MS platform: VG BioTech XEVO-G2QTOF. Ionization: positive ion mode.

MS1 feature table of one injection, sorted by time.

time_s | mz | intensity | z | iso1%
656 | 421.354 | 5.0e2 | - | -
656 | 459.312 | 4.6e2 | - | -
656 | 297.241 | 7.2e2 | - | -
656 | 570.458 | 4.9e2 | - | -
656 | 382.245 | 4.9e2 | - | -
656 | 167.107 | 6.6e2 | - | -
656 | 600.413 | 1.3e3 | 1 | 47
656 | 635.407 | 6.2e2 | - | -
656 | 225.165 | 5.5e2 | - | -
656 | 581.397 | 5.4e2 | - | -
656 | 317.210 | 1.2e3 | - | -
657 | 383.256 | 9.6e2 | 1 | 26
657 | 381.242 | 7.3e2 | - | -
657 | 465.374 | 4.6e2 | 1 | 34
657 | 615.406 | 1.1e3 | - | -
657 | 547.365 | 5.1e2 | - | -
657 | 421.348 | 4.7e2 | - | -
657 | 633.412 | 1.4e3 | 1 | 36
657 | 600.399 | 7.7e2 | - | -
657 | 316.200 | 4.8e2 | - | -
657 | 618.438 | 4.5e2 | - | -
657 | 255.233 | 5.8e2 | - | -
657 | 343.226 | 4.9e2 | - | -
657 | 526.429 | 5.8e2 | - | -
657 | 171.144 | 4.9e2 | - | -
657 | 382.253 | 4.7e2 | - | -
657 | 547.358 | 4.5e2 | - | -
658 | 377.323 | 7.5e2 | 1 | 37
658 | 503.337 | 6.2e2 | - | -
658 | 297.245 | 4.7e2 | - | -
658 | 149.022 | 8.5e2 | - | -
658 | 615.395 | 5.2e2 | - | -
658 | 284.271 | 1.2e3 | - | -
658 | 526.436 | 5.1e2 | 1 | 34
659 | 377.330 | 7.4e2 | - | -
659 | 482.409 | 4.6e2 | - | -
659 | 104.107 | 4.9e2 | - | -
659 | 637.276 | 5.4e2 | - | -
659 | 153.137 | 5.1e2 | - | -
659 | 149.023 | 8.4e2 | - | -
659 | 268.272 | 7.6e2 | - | -
659 | 153.130 | 4.7e2 | - | -
659 | 549.175 | 4.6e2 | - | -
660 | 297.239 | 4.6e2 | - | -
660 | 225.165 | 6.4e2 | - | -
660 | 637.298 | 5.4e2 | 1 | 30
660 | 638.264 | 6.6e2 | - | -
660 | 333.298 | 5.2e2 | - | -
660 | 284.267 | 1.2e3 | - | -
660 | 279.233 | 6.4e2 | - | -
660 | 187.127 | 4.5e2 | - | -
660 | 636.262 | 9.2e2 | - | -
661 | 149.018 | 4.8e2 | - | -
661 | 284.271 | 9.1e2 | - | -
661 | 636.248 | 5.7e2 | - | -
661 | 153.126 | 5.0e2 | - | -
661 | 268.272 | 6.8e2 | - | -
661 | 279.231 | 4.7e2 | - | -
662 | 356.350 | 9.8e2 | - | -
662 | 255.229 | 5.8e2 | - | -
662 | 356.364 | 5.2e2 | - | -
662 | 124.089 | 4.8e2 | - | -
662 | 621.270 | 5.4e2 | - | -
662 | 171.148 | 9.5e2 | - | -
662 | 315.253 | 6.6e2 | - | -
662 | 240.160 | 6.3e2 | - | -
662 | 146.981 | 5.8e2 | - | -
663 | 102.127 | 6.5e2 | - | -
663 | 356.355 | 7.7e2 | - | -
663 | 609.293 | 4.9e2 | - | -
663 | 609.260 | 5.9e2 | - | -
664 | 285.221 | 1.0e3 | 1 | 21
664 | 184.132 | 5.9e2 | - | -
664 | 226.178 | 6.7e2 | - | -
664 | 285.214 | 4.5e2 | - | -
665 | 281.251 | 1.1e3 | - | -
665 | 181.124 | 6.5e2 | - | -
665 | 624.295 | 4.8e2 | - | -
665 | 625.271 | 8.2e2 | - | -
665 | 271.284 | 5.6e2 | - | -
665 | 240.162 | 7.3e2 | - | -
665 | 124.087 | 6.4e2 | - | -
665 | 153.141 | 4.5e2 | - | -
665 | 625.262 | 7.7e2 | - | -
665 | 226.179 | 5.5e2 | - | -
665 | 85.076 | 1.5e3 | - | -
666 | 1240.528 | 7.9e2 | - | -
666 | 184.129 | 4.6e2 | - | -
666 | 149.026 | 4.6e2 | - | -
666 | 153.137 | 7.4e2 | - | -
666 | 279.232 | 4.5e2 | - | -
666 | 660.229 | 7.1e2 | - | -
667 | 1243.549 | 1.3e3 | 1 | 11
667 | 624.283 | 1.2e3 | - | -
667 | 653.261 | 5.7e2 | - | -
667 | 1279.506 | 5.1e2 | - | -
667 | 1244.536 | 5.1e2 | - | -
667 | 1240.502 | 6.1e2 | - | -
667 | 669.252 | 4.7e2 | 1 | 38
667 | 653.291 | 1.0e3 | - | -
667 | 265.249 | 5.3e2 | - | -
667 | 111.020 | 7.7e2 | - | -
667 | 100.076 | 4.6e2 | - | -
667 | 265.255 | 5.3e2 | - | -
668 | 146.980 | 7.5e2 | - | -
668 | 200.165 | 5.3e2 | - | -
668 | 200.129 | 4.6e2 | - | -
668 | 609.281 | 8.0e2 | - | -
668 | 240.159 | 1.0e3 | - | -
668 | 104.106 | 7.8e2 | - | -
668 | 207.158 | 5.0e2 | - | -
668 | 171.150 | 8.3e2 | - | -
668 | 609.271 | 9.6e2 | 1 | 26
669 | 281.253 | 6.2e2 | - | -
669 | 283.259 | 5.3e2 | - | -
669 | 599.410 | 8.1e2 | - | -
669 | 283.277 | 8.7e2 | - | -
669 | 181.123 | 7.1e2 | - | -
669 | 226.180 | 7.8e2 | 1 | 18
669 | 281.248 | 5.9e2 | - | -
669 | 143.123 | 5.5e2 | - | -
669 | 279.232 | 5.2e2 | - | -
669 | 144.982 | 1.5e3 | - | -
669 | 281.242 | 4.9e2 | - | -
670 | 184.133 | 9.5e2 | - | -
670 | 181.118 | 6.3e2 | - | -
670 | 267.265 | 5.0e2 | - | -
670 | 153.139 | 5.7e2 | - | -
670 | 171.148 | 7.6e2 | - | -
670 | 236.143 | 5.2e2 | - | -
670 | 599.399 | 4.6e2 | - | -
670 | 200.161 | 5.8e2 | - | -
670 | 146.982 | 5.9e2 | - | -
670 | 622.279 | 1.2e3 | - | -
670 | 124.086 | 7.3e2 | - | -
670 | 623.274 | 5.6e2 | - | -
670 | 153.137 | 5.3e2 | - | -
670 | 631.232 | 4.9e2 | - | -
671 | 225.168 | 1.3e3 | - | -
671 | 281.246 | 5.0e2 | - | -
671 | 589.240 | 8.4e2 | - | -
671 | 637.271 | 6.3e2 | - | -
671 | 623.296 | 5.5e2 | - | -
671 | 184.138 | 4.5e2 | - | -
671 | 591.261 | 9.9e2 | - | -
671 | 283.263 | 5.4e2 | - | -
671 | 226.179 | 7.1e2 | - | -
671 | 240.156 | 7.8e2 | - | -
672 | 591.268 | 1.1e3 | - | -
672 | 589.252 | 8.5e2 | - | -
672 | 631.237 | 6.3e2 | - | -
672 | 591.248 | 7.9e2 | - | -
672 | 338.344 | 5.4e2 | - | -
672 | 621.271 | 1.1e3 | 1 | 40
672 | 202.180 | 4.9e2 | - | -
673 | 240.160 | 9.1e2 | - | -
673 | 589.244 | 1.3e3 | - | -
673 | 200.164 | 6.2e2 | - | -
673 | 299.205 | 4.9e2 | - | -
673 | 594.292 | 1.4e3 | - | -
674 | 599.431 | 4.7e2 | - | -
674 | 599.410 | 1.2e3 | - | -
674 | 181.121 | 1.1e3 | 1 | 19
674 | 226.179 | 8.3e2 | - | -
674 | 299.194 | 6.0e2 | - | -
674 | 163.110 | 4.8e2 | - | -
674 | 200.167 | 5.5e2 | - | -
675 | 200.128 | 6.1e2 | - | -
675 | 621.271 | 6.0e2 | - | -
675 | 200.164 | 5.7e2 | 1 | 22
676 | 171.149 | 7.0e2 | - | -
676 | 271.275 | 6.1e2 | - | -
676 | 299.196 | 5.4e2 | - | -
677 | 104.107 | 1.1e3 | - | -
677 | 158.115 | 6.6e2 | - | -
678 | 240.160 | 8.1e2 | - | -
678 | 245.117 | 4.6e2 | - | -
678 | 384.348 | 1.5e3 | 1 | 26
678 | 339.345 | 1.2e3 | - | -
678 | 599.422 | 6.2e2 | - | -
678 | 422.302 | 1.4e3 | - | -
678 | 146.978 | 4.6e2 | - | -
678 | 600.418 | 6.2e2 | - | -
678 | 111.020 | 4.6e2 | - | -
678 | 299.201 | 7.0e2 | 2 | 37
679 | 181.122 | 6.8e2 | - | -
679 | 146.982 | 5.7e2 | - | -
679 | 599.412 | 1.4e3 | - | -
679 | 202.178 | 5.0e2 | - | -
679 | 240.155 | 5.1e2 | - | -
679 | 622.272 | 4.7e2 | - | -
679 | 130.158 | 5.2e2 | - | -
680 | 624.296 | 6.7e2 | - | -
680 | 146.980 | 5.7e2 | - | -
680 | 200.127 | 9.0e2 | - | -
680 | 143.125 | 8.9e2 | - | -
680 | 384.342 | 6.7e2 | - | -
680 | 623.299 | 8.6e2 | - | -
680 | 599.420 | 7.0e2 | - | -
680 | 158.115 | 5.2e2 | - | -
